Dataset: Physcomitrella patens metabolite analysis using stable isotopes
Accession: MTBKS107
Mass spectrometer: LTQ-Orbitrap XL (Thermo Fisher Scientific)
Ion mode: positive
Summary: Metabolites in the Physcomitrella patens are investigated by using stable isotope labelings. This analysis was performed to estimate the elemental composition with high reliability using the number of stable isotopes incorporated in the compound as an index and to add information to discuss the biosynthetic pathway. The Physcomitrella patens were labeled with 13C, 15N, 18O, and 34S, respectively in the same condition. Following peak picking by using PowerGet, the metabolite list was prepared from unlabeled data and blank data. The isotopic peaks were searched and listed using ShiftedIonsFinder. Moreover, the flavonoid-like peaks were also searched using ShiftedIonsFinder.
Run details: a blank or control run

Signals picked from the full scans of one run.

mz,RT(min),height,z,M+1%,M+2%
632.437,52.03,7.7e4,1,32,-
698.499,52.03,3.4e4,1,51,-
658.510,52.03,2.6e4,-,-,-
562.432,52.03,2.3e4,-,-,-
554.463,52.16,9.5e4,1,30,14
618.422,52.16,6.3e4,1,33,-
502.411,52.16,6.1e4,1,23,-
642.515,52.16,6.0e4,1,32,-
761.561,52.16,3.7e4,-,-,-
614.484,52.21,2.6e4,1,37,-
562.395,52.21,2.0e4,-,-,-
599.492,52.29,2.6e4,-,-,-
570.458,52.29,2.6e4,-,-,-
496.400,52.29,2.5e4,-,-,-
776.516,52.29,2.2e4,-,-,-
646.417,52.29,2.2e4,-,-,-
427.378,52.34,6.6e4,-,-,-
511.440,52.34,4.2e4,-,-,-
430.353,52.38,2.2e4,-,-,-
498.463,52.42,8.5e4,1,28,-
598.489,52.42,7.4e4,-,-,-
435.395,52.42,2.8e4,-,-,-
448.436,52.42,2.4e4,-,-,-
468.332,52.51,7.1e4,1,25,-
472.448,52.51,3.0e4,-,-,-
428.382,52.51,2.0e4,-,-,-
472.436,52.55,2.3e6,1,30,4
450.322,52.55,4.3e5,1,28,4
466.411,52.55,1.9e5,1,27,-
449.360,52.55,9.2e4,1,25,-
543.510,52.55,6.8e4,1,40,-
526.432,52.55,2.7e4,1,23,-
875.731,52.55,2.4e4,1,53,-
498.452,52.55,2.4e4,-,-,-
706.510,52.55,1.9e4,-,-,-
452.337,52.68,8.3e4,1,28,-
574.468,52.68,4.3e4,1,36,-
422.384,52.72,1.9e5,1,22,-
642.630,52.72,3.7e4,-,-,-
480.390,52.76,2.0e4,-,-,-
510.437,52.81,1.2e5,-,-,-
603.495,52.81,2.8e4,1,44,-
588.411,52.85,3.1e4,1,34,-
688.536,52.85,2.0e4,1,46,-
378.358,52.90,8.8e4,1,26,-
543.474,52.94,2.0e4,-,-,-
632.437,53.03,1.0e5,1,35,8
397.379,53.08,3.7e4,-,-,-
646.453,53.08,3.6e4,1,38,-
862.589,53.08,3.2e4,-,-,-
646.489,53.08,2.2e4,1,37,-
662.484,53.08,2.0e4,-,-,-
724.507,53.12,1.6e5,1,48,-
352.321,53.12,2.3e4,-,-,-
406.295,53.17,5.0e4,1,22,-
618.421,53.17,4.4e4,1,31,-
582.458,53.21,2.4e4,-,-,-
678.479,53.21,2.1e4,1,34,-
436.342,53.26,4.2e5,1,28,3
391.284,53.26,1.4e5,1,28,-
644.510,53.26,3.3e4,1,37,-
413.266,53.26,3.2e4,-,-,-
826.619,53.26,2.2e4,1,49,-
803.544,53.26,1.9e4,1,73,-
544.457,53.31,3.1e4,-,-,-
450.322,53.35,1.8e5,1,27,-
518.376,53.44,7.9e4,1,34,-
716.531,53.49,2.9e4,1,44,-
954.300,53.53,2.9e5,-,-,-
820.473,53.53,4.5e4,-,-,-
502.410,53.53,4.3e4,1,24,-
646.453,53.53,4.2e4,1,41,-
538.432,53.53,3.7e4,1,25,-
658.438,53.53,2.6e4,-,-,-
878.283,53.58,5.7e5,-,-,-
1216.793,53.58,2.8e4,1,64,-
506.478,53.58,2.7e4,-,-,-
728.567,53.58,2.2e4,-,-,-
628.478,53.62,7.6e4,1,33,-
235.153,53.62,4.0e4,-,-,-
476.468,53.62,2.9e4,-,-,-
686.520,53.62,2.7e4,1,41,-
698.593,53.62,2.0e4,-,-,-
632.437,53.67,1.2e5,1,39,-
846.594,53.72,2.0e4,1,42,-
746.542,53.81,3.4e4,-,-,-
482.296,53.81,3.3e4,-,-,-
420.259,53.81,2.5e4,-,-,-
880.281,53.85,3.3e5,1,47,-
546.436,53.85,5.9e4,1,34,-
560.452,53.85,2.1e4,-,-,-
862.589,53.90,3.3e4,-,-,-
558.473,53.90,2.3e4,-,-,-
602.426,53.94,2.7e4,-,-,-
496.312,53.94,2.1e4,-,-,-
804.264,53.99,8.3e5,1,70,42
879.283,53.99,4.9e5,-,-,-
582.207,53.99,1.0e5,1,32,20
746.455,53.99,3.4e4,-,-,-
821.475,53.99,2.4e4,-,-,-
674.448,53.99,2.2e4,-,-,-
554.176,53.99,2.0e4,-,-,-
426.394,54.03,2.9e4,-,-,-
574.468,54.08,3.0e4,-,-,-
543.474,54.12,3.4e4,1,27,-
562.432,54.12,2.8e4,1,30,-
612.505,54.12,2.5e4,-,-,-
576.466,54.12,2.1e4,1,33,-
504.361,54.21,4.9e4,1,33,-
578.536,54.21,2.3e4,-,-,-
694.460,54.26,5.1e4,1,40,-
494.406,54.26,4.4e4,1,24,-
790.532,54.26,3.2e4,1,52,-
235.153,54.30,3.7e4,-,-,-
568.479,54.30,3.3e4,1,39,-
468.332,54.35,6.9e4,1,30,-
502.411,54.35,2.8e4,-,-,-
820.542,54.35,2.0e4,1,34,-
730.245,54.39,7.6e5,1,64,38
702.214,54.39,4.5e4,1,45,31
720.526,54.39,2.5e4,1,40,-
534.371,54.39,2.1e4,-,-,-
616.442,54.44,4.1e4,-,-,-
1029.318,54.48,1.2e5,1,46,21
956.297,54.48,6.3e4,1,46,17
524.453,54.48,6.1e4,1,32,-
1248.377,54.48,3.2e4,1,107,-
744.562,54.53,4.2e4,1,40,-
1104.336,54.53,4.2e4,-,-,-
438.270,54.53,2.4e4,-,-,-
664.471,54.53,2.4e4,-,-,-
786.308,54.53,2.0e4,-,-,-
450.379,54.57,3.2e4,1,24,-
608.453,54.62,2.2e4,-,-,-
480.426,54.67,7.4e4,1,27,-
515.442,54.67,2.0e4,-,-,-
660.469,54.71,9.3e4,1,32,-
546.437,54.71,4.8e4,1,33,-
256.264,54.71,3.0e4,-,-,-
436.400,54.85,1.1e5,1,24,-
616.478,54.89,9.1e4,1,36,-
484.436,54.89,1.9e4,-,-,-
726.486,54.99,2.5e4,1,46,-
406.353,54.99,2.3e4,-,-,-
1026.320,55.03,3.0e5,1,88,73
955.299,55.03,1.5e5,-,-,-
392.373,55.03,9.8e4,1,20,-
1250.377,55.03,3.6e4,-,-,-
862.589,55.03,3.1e4,-,-,-
522.327,55.03,2.8e4,-,-,-
466.301,55.03,2.6e4,-,-,-
1339.607,55.03,2.0e4,-,-,-
952.301,55.08,4.5e5,1,85,-
1100.339,55.08,1.6e5,-,-,-
1102.338,55.08,1.2e5,1,70,-
1174.358,55.08,7.6e4,1,103,86
882.278,55.08,5.9e4,1,45,12
774.573,55.08,5.4e4,-,-,-
984.721,55.08,4.8e4,1,75,27
235.153,55.12,3.8e4,-,-,-
692.494,55.12,1.9e4,-,-,-
660.468,55.21,9.2e4,1,33,-
730.546,55.21,4.0e4,1,51,-
572.416,55.21,3.3e4,-,-,-
894.492,55.21,2.6e4,1,58,-
1251.376,55.21,2.5e4,-,-,-
464.286,55.21,2.5e4,-,-,-
775.576,55.21,2.3e4,-,-,-
1105.336,55.21,2.1e4,-,-,-
1101.340,55.26,1.5e5,-,-,-
1124.681,55.26,8.2e4,1,37,-
1146.754,55.26,5.5e4,1,67,28
630.458,55.26,2.7e4,1,35,-
442.265,55.26,2.5e4,-,-,-
478.301,55.26,2.5e4,-,-,-
642.494,55.26,2.1e4,-,-,-
426.270,55.26,2.1e4,-,-,-
422.275,55.26,2.1e4,-,-,-
494.296,55.26,2.0e4,-,-,-
282.279,55.35,4.3e5,1,20,-
818.562,55.39,1.9e4,1,55,-
552.447,55.44,2.2e4,1,29,-
610.577,55.48,3.3e4,1,41,-
616.442,55.58,3.2e4,-,-,-
694.459,55.62,5.3e4,1,48,15
700.536,55.62,2.6e4,1,41,-
239.096,55.67,2.5e4,-,-,-
508.421,55.71,3.2e4,1,28,-
636.468,55.76,2.9e4,1,35,-
658.525,55.90,3.2e4,1,39,-
788.588,55.90,2.3e4,-,-,-
462.451,55.94,2.6e4,1,30,-
131.043,55.98,2.0e4,-,-,-
529.457,56.02,3.1e4,1,28,-
644.473,56.15,2.7e4,-,-,-
464.394,56.15,2.2e4,-,-,-
557.489,56.20,7.2e4,1,30,-
504.323,56.20,2.9e4,1,35,-
834.557,56.24,3.7e4,1,43,-
436.399,56.28,3.0e4,-,-,-
518.405,56.28,1.9e4,-,-,-
734.541,56.37,2.2e4,1,54,-
392.373,56.46,3.9e4,-,-,-
850.251,56.46,3.8e4,1,71,-
540.338,56.46,2.1e4,-,-,-
144.982,56.64,3.2e4,-,-,-
816.583,56.68,7.8e4,1,44,-
481.817,56.68,6.1e4,1,22,-
776.232,56.68,4.1e4,1,52,36
793.507,56.68,3.9e4,1,47,-
864.266,56.68,3.6e4,1,67,50
504.833,56.68,3.5e4,1,26,-
486.822,56.68,3.1e4,-,-,-
938.285,56.68,3.0e4,-,-,-
399.394,56.68,2.9e4,1,30,-
924.270,56.68,2.6e4,1,78,-
1012.304,56.68,2.1e4,1,69,56
534.509,56.68,2.0e4,-,-,-
564.519,56.68,1.9e4,-,-,-
431.384,56.73,3.8e5,-,-,-
480.417,56.73,1.0e5,-,-,-
527.849,56.73,8.7e4,-,-,-
710.491,56.73,3.9e4,-,-,-
790.248,56.73,2.3e4,-,-,-
244.190,56.77,2.3e4,-,-,-
490.816,56.82,5.2e5,1,9,-
467.800,56.82,3.6e5,-,-,-
508.827,56.82,2.9e5,-,-,-
531.843,56.82,1.1e5,-,-,-
488.821,56.82,9.3e4,-,-,-
465.805,56.82,6.2e4,-,-,-
506.832,56.82,5.8e4,-,-,-
308.857,56.85,4.8e4,-,-,-
299.181,56.85,3.9e4,-,-,-
198.978,56.85,3.5e4,-,-,-
328.891,56.85,2.0e4,-,-,-
141.958,56.89,4.3e5,-,-,-
